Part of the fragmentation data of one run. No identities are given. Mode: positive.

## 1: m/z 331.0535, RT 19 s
80.951:33 124.008:32 137.003:39 156.002:32 204.059:29 211.079:45 212.014:40 212.988:46 217.012:34 217.087:36 225.054:106 228.087:32 243.068:46 287.057:251 287.118:30 305.070:160 329.030:29 331.054:999

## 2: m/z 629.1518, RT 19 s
315.083:112 337.063:999 338.063:119 629.154:66

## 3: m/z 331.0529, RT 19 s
80.947:24 200.076:24 203.057:22 207.042:65 214.062:24 215.070:24 220.071:29 225.053:49 234.023:25 243.070:29 261.073:44 269.048:153 270.118:25 287.055:127 305.068:130 322.181:75 323.071:25 331.053:999

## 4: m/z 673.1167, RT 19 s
199.999:24 203.072:23 315.082:483 316.083:54 317.082:46 331.057:24 337.063:566 338.063:66 360.039:30 381.025:341 418.985:59 454.976:33 653.083:29 670.076:25 673.116:999

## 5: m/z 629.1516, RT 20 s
315.080:113 337.062:999 338.066:92 629.151:122

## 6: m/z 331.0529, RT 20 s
117.929:19 121.993:22 123.091:17 177.096:21 181.029:18 182.017:25 182.070:24 193.047:23 207.048:34 225.055:110 229.051:18 243.061:32 261.079:32 269.044:113 287.054:70 305.064:84 307.080:18 331.053:999

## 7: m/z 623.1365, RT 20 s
225.056:60 287.055:138 287.948:42 305.070:79 331.049:999 332.054:117 333.948:43 337.062:108 349.054:154 373.958:41 477.993:77 540.005:175 558.016:51 623.134:256

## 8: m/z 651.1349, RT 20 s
293.100:46 315.080:999 316.057:67 316.085:122 359.046:705 360.050:143 651.134:375

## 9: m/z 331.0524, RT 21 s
120.014:29 125.104:40 179.012:28 182.008:37 199.049:38 207.045:43 212.015:41 213.108:28 225.056:79 242.003:34 243.068:88 245.017:41 261.080:62 270.150:37 287.057:123 288.057:36 305.070:120 331.053:999

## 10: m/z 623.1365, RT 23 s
225.053:46 243.066:61 274.929:46 287.059:120 305.062:104 311.947:52 331.047:999 332.055:203 337.063:142 349.054:164 393.973:78 457.988:52 475.991:85 477.984:103 540.005:312 541.018:51 558.016:60 623.136:532

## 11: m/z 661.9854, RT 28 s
176.065:72 196.861:59 207.920:98 289.940:54 304.956:77 315.081:999 316.079:235 322.988:85 375.005:85 470.921:72 476.853:67 500.981:67 509.170:59 520.028:67 546.055:126 618.656:59 622.024:302 659.964:83

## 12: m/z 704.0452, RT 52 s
97.025:85 182.081:90 470.803:64 548.997:56 580.766:114 598.768:56 600.773:93 603.842:98 609.744:56 625.836:77 643.860:143 644.010:999 645.006:313 645.060:69 645.769:56 645.988:77 654.063:82 688.812:85

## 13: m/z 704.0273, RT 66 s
80.951:47 84.079:50 143.052:46 512.770:46 580.694:56 591.674:43 644.012:999 645.010:175 646.031:75 685.952:41

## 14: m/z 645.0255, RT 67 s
140.981:840 155.071:999 245.093:477 321.935:568 354.312:568 398.995:726 412.762:409 416.824:432 431.878:545 440.821:636 446.930:568 471.722:522 487.867:909 513.624:863 542.815:522 620.752:726 622.035:454 634.160:522

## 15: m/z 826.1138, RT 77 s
159.094:115 188.071:176 204.034:76 205.096:103 206.108:91 220.934:97 472.819:94 473.939:52 475.981:67 560.018:73 622.031:999 622.995:164 623.045:197 645.034:167 710.821:73 718.675:58 734.785:73 787.844:58

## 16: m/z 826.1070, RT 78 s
188.080:172 205.101:655 249.062:159 311.990:115 348.826:74 398.051:169 414.848:81 541.019:95 551.076:81 598.940:91 600.874:155 620.413:74 622.027:999 622.400:91 623.035:280 632.988:74 645.868:84 748.042:84

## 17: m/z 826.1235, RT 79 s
188.069:208 189.080:111 205.099:163 206.097:118 266.918:104 566.888:104 621.909:149 622.029:999 623.030:125 624.027:139 627.770:121 644.021:97 664.661:121 694.666:87 718.806:128 725.817:118 740.790:90 782.635:101

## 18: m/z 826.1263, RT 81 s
130.062:130 188.070:159 205.098:255 331.022:71 469.091:91 475.995:119 484.820:88 487.028:62 542.847:74 561.987:144 622.031:999 623.003:229 623.040:232 624.049:93 624.110:82 627.020:102 650.806:82 773.866:88

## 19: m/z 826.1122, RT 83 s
161.018:45 188.065:66 189.072:132 205.100:160 331.964:43 433.982:59 448.976:63 586.906:43 604.901:61 622.030:999 623.033:97 644.008:48 676.030:66 711.733:41 712.780:59

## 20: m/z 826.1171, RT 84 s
188.024:114 188.067:286 205.100:292 334.926:44 351.956:67 428.964:57 462.373:53 496.003:44 549.852:42 558.031:48 568.754:50 595.002:50 622.031:999 623.034:122 644.010:55 662.989:63 698.987:71 771.078:67

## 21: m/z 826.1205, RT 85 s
188.073:203 205.097:225 448.139:46 539.990:48 604.849:41 620.764:55 620.825:68 622.029:999 622.980:57 623.031:227 631.878:44 644.981:57 656.873:41 694.638:50 702.933:61 749.983:53 767.068:41

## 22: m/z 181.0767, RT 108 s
96.969:260 97.967:424 98.976:315 111.945:342 121.972:219 139.965:438 141.961:342 157.969:383 159.946:287 159.971:999

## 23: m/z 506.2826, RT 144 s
129.101:136 130.105:223 159.090:136 160.093:159 175.121:106 218.093:84 223.088:74 288.202:93 302.369:84 430.243:96 459.243:212 485.032:83 488.266:83 488.322:179 499.205:74 501.778:236 502.035:165 506.284:999

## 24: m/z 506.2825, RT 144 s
129.102:181 130.067:95 131.082:95 159.092:259 201.122:83 253.167:77 285.175:74 288.208:76 288.898:104 343.704:72 395.222:106 401.289:83 459.251:232 488.318:178 489.328:95 494.282:70 502.029:179 506.284:999

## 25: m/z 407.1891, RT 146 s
80.951:67 86.097:89 106.050:113 131.045:79 201.121:62 222.932:77 232.979:67 280.911:72 288.204:125 306.960:91 308.859:79 313.945:69 335.984:134 349.183:89 350.194:74 363.013:81 385.886:144 407.187:999

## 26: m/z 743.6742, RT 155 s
240.139:84 323.093:90 337.149:111 465.253:90 497.197:84 554.293:72 578.814:68 612.209:68 640.257:84 643.997:95 655.297:88 680.342:165 723.252:79 735.879:88 737.668:95 737.999:126 738.332:101 743.676:999

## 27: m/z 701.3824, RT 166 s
80.947:69 126.051:74 237.100:87 280.976:82 461.231:62 490.910:64 491.020:80 496.883:64 519.035:74 524.117:77 528.985:74 547.965:90 643.934:64 644.007:999 645.025:211 646.949:64 656.869:74 701.382:316

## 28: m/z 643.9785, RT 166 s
157.015:566 176.109:760 271.089:730 290.813:566 313.221:685 331.964:999 343.934:551 379.000:373 393.837:373 401.033:298 466.869:656 468.144:388 524.807:447 540.982:596 594.926:358 604.031:283 618.904:373 621.237:596

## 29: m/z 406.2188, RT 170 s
141.015:94 150.144:75 182.985:87 195.135:75 220.042:103 255.886:62 263.101:109 273.106:59 274.188:62 354.901:50 371.171:94 399.057:94 406.215:999

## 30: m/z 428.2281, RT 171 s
89.062:72 90.063:44 168.000:70 214.901:38 221.132:93 224.974:61 233.155:66 254.137:45 294.884:91 299.139:61 306.099:70 318.959:64 327.064:30 331.043:49 368.966:61 425.725:64 428.233:999

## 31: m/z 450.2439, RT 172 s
232.851:165 245.084:109 268.923:97 275.150:97 276.157:119 277.184:94 341.929:103 342.667:122 364.946:144 365.901:150 379.972:115 381.669:128 386.196:97 389.974:94 391.931:87 408.878:100 435.240:91 450.250:999

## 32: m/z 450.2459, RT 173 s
133.090:134 177.113:67 203.071:54 210.115:111 276.159:376 298.992:82 302.102:85 341.810:82 342.978:82 347.136:62 351.162:88 361.895:108 370.919:85 386.902:64 390.181:62 391.072:54 447.744:88 450.246:999

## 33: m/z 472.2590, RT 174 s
131.072:71 225.020:65 256.057:112 293.176:82 295.117:94 298.132:153 299.121:82 309.104:115 352.880:88 412.120:85 413.041:118 472.259:999

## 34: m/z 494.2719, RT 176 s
133.064:260 147.080:58 149.057:73 150.066:105 183.099:90 216.192:62 252.032:110 254.139:93 297.168:73 298.133:77 299.228:82 321.104:82 322.139:108 350.894:58 407.058:99 461.039:84 491.744:90 494.266:999

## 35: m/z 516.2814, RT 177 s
133.086:252 188.103:120 207.125:137 244.973:137 299.097:85 312.961:107 338.145:315 343.180:112 357.027:85 374.963:99 412.384:79 415.026:79 430.103:79 433.157:90 473.035:126 474.904:104 513.171:233 516.283:999

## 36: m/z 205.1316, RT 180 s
178.121:121 205.133:999

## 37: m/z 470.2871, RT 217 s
148.003:63 173.894:78 177.976:115 208.933:61 258.962:56 276.945:73 287.137:54 288.921:66 293.211:73 320.107:40 344.979:47 373.224:45 395.256:49 395.877:42 413.271:87 448.956:63 452.272:47 470.292:999

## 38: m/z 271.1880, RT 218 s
149.131:39 156.018:93 173.134:69 196.770:101 269.177:59 271.188:999

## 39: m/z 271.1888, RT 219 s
82.940:44 151.147:43 184.902:33 195.138:49 211.075:42 226.941:46 229.178:35 253.182:52 254.256:49 255.032:33 255.149:82 268.122:26 271.188:999

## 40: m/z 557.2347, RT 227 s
107.049:113 126.970:119 147.083:119 231.139:107 249.151:137 257.191:104 278.991:104 300.243:98 322.799:150 330.138:144 345.242:999 363.259:134 437.019:107 438.289:110 439.973:113 485.260:104 539.228:131 557.228:128

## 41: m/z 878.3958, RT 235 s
308.127:999 309.126:94 326.137:179 593.263:159 594.261:88

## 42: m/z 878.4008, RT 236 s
308.127:999 309.130:187 326.138:72 593.262:220 594.264:67

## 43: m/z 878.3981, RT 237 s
175.093:74 302.197:51 308.125:999 309.129:310 326.135:170 346.308:51 346.989:51 349.145:62 436.212:55 561.276:60 593.265:480 594.261:149 622.879:53 682.144:59 746.303:70 757.301:60 799.119:68 815.980:57

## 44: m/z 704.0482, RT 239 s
83.019:90 300.141:79 339.266:81 354.978:76 398.756:84 495.043:101 521.909:126 526.153:81 586.515:104 588.657:84 591.330:84 596.576:87 614.999:90 629.804:93 638.164:95 644.013:999 645.015:143 684.030:152

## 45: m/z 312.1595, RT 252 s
86.102:53 88.078:40 112.076:340 153.088:72 164.107:60 169.066:145 170.067:45 177.122:43 197.062:80 199.075:178 227.070:999 228.070:103 295.225:73 310.320:54 312.163:569

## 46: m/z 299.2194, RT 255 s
84.090:66 124.141:68 131.922:62 195.033:77 233.905:77 235.897:41 244.133:41 247.117:83 259.878:43 261.186:51 299.219:999

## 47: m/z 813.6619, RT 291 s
104.107:72 133.079:115 184.036:99 184.074:999 223.085:105 277.939:67 374.972:62 405.924:81 426.704:91 480.104:59 496.224:107 556.508:70 566.578:81 716.171:59 732.052:81 752.557:86 753.547:81 811.214:56

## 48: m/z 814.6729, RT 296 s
161.960:48 184.074:999 185.082:118 215.087:51 395.854:47 439.012:56 485.696:45 521.061:45 598.631:56 661.006:58 721.596:44 790.613:54 814.671:98

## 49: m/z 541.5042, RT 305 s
109.034:76 165.961:76 225.022:110 228.062:83 238.855:89 260.914:65 273.181:70 327.267:120 352.931:55 428.441:60 496.844:70 504.688:63 507.303:78 517.263:52 521.425:60 524.494:104 539.321:83 541.497:999

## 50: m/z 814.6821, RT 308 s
125.000:42 184.074:999 185.079:82 316.925:40 553.739:43 652.744:40 750.944:49 814.683:109

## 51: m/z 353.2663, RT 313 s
90.976:87 99.062:75 114.080:77 117.072:83 129.073:156 131.086:79 135.085:85 147.082:83 201.033:83 295.283:177 313.292:593 331.228:87 331.307:422 332.257:83 332.315:212 335.292:110 349.320:79 353.269:999

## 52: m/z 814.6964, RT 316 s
184.074:999 185.073:95 737.503:44

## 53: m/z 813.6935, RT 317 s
184.074:999 185.079:55

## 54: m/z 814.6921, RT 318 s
184.074:999 185.073:42 814.682:126

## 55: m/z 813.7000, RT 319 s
184.072:999 185.074:84 703.797:42

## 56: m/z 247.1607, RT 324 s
107.966:55 124.086:999 125.088:105 148.113:55 165.116:130 176.993:207 212.145:117 231.862:99

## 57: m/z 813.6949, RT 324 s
125.001:60 184.074:999

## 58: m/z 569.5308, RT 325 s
100.069:17 133.070:20 239.234:19 282.281:26 313.293:35 317.248:29 318.250:18 331.302:24 332.325:18 354.067:16 431.863:16 551.526:76 552.520:42 553.506:18 554.527:16 566.559:31 567.586:24 569.532:999

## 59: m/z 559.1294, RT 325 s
281.167:85 301.213:999 302.213:128 559.133:378

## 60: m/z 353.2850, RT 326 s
85.048:28 95.017:83 116.971:26 149.106:29 152.999:28 166.092:26 170.996:29 184.985:45 185.059:38 203.028:40 229.083:27 313.298:121 331.179:97 331.302:153 332.298:76 349.183:48 351.154:26 353.283:999

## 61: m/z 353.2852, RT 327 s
111.119:72 125.021:70 145.957:85 169.053:81 173.009:92 176.984:74 185.023:76 187.032:107 191.016:74 235.132:70 284.108:81 310.169:76 313.290:275 315.164:85 331.307:587 346.193:81 349.192:249 353.280:999

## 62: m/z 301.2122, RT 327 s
81.075:89 129.038:69 150.137:47 152.154:80 162.910:98 190.099:53 190.173:60 212.232:60 230.867:84 233.866:91 238.881:67 256.103:60 257.245:78 258.251:229 275.259:75 276.019:80 299.311:49 301.215:999

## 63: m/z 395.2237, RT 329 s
174.988:358 177.009:199 187.004:290 189.007:149 201.006:159 203.022:364 211.080:186 243.072:135 261.100:250 313.170:354 331.179:563 333.168:263 349.190:999 367.200:651 368.235:142 369.200:155 372.208:213 374.201:219

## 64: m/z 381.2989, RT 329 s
86.062:67 111.084:65 139.991:74 156.177:72 170.988:54 183.208:59 186.891:76 209.081:87 213.016:67 239.227:54 241.227:82 275.828:74 337.378:56 338.333:115 357.774:87 379.229:80 379.269:91 381.302:999

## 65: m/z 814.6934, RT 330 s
184.074:999 185.082:48 814.688:128

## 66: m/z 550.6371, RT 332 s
157.089:80 166.988:66 191.881:89 195.099:113 237.123:116 257.034:77 264.933:91 305.136:94 355.070:83 362.179:122 381.299:404 382.741:97 385.772:94 389.159:100 404.962:77 487.192:86 503.852:80 550.630:999

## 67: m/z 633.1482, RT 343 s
118.973:98 223.064:90 250.965:83 284.823:95 287.009:134 292.099:83 301.062:95 301.088:77 350.281:129 357.069:77 358.086:85 371.104:147 373.096:126 543.666:83 585.061:103 588.297:88 631.427:98 633.151:999

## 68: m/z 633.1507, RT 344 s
191.044:21 224.069:40 269.976:24 299.084:24 300.065:32 356.063:42 357.068:82 358.072:46 359.059:31 360.022:32 371.114:29 372.102:71 373.100:104 399.884:21 429.081:22 432.089:21 447.117:21 633.149:999

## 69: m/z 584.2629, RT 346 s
286.132:230 287.136:48 297.124:80 299.140:999 300.143:180 584.263:452

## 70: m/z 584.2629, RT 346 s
286.132:184 297.124:70 299.140:999 300.143:173 584.263:386

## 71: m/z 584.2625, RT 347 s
286.132:210 287.135:47 297.124:58 299.140:999 300.143:191 584.263:465

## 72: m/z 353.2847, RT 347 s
77.004:63 115.060:50 117.075:58 161.133:42 168.072:53 170.993:35 207.136:32 233.193:51 315.331:63 331.305:177 332.299:64 350.027:31 351.143:42 351.261:68 353.285:999

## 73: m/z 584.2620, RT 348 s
286.132:221 287.135:49 299.139:999 300.143:184 584.263:411

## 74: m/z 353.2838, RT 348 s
89.041:58 97.099:66 127.093:62 139.111:92 157.108:64 179.066:53 223.093:39 245.225:64 247.208:41 279.195:68 299.114:80 303.819:66 330.284:70 331.305:347 336.294:39 351.079:66 351.262:39 353.283:999

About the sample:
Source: Homo sapiens
Mass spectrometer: maXis
Study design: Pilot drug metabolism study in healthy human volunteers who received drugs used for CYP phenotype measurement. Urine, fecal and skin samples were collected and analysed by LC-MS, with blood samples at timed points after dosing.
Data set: DrugMetabolism
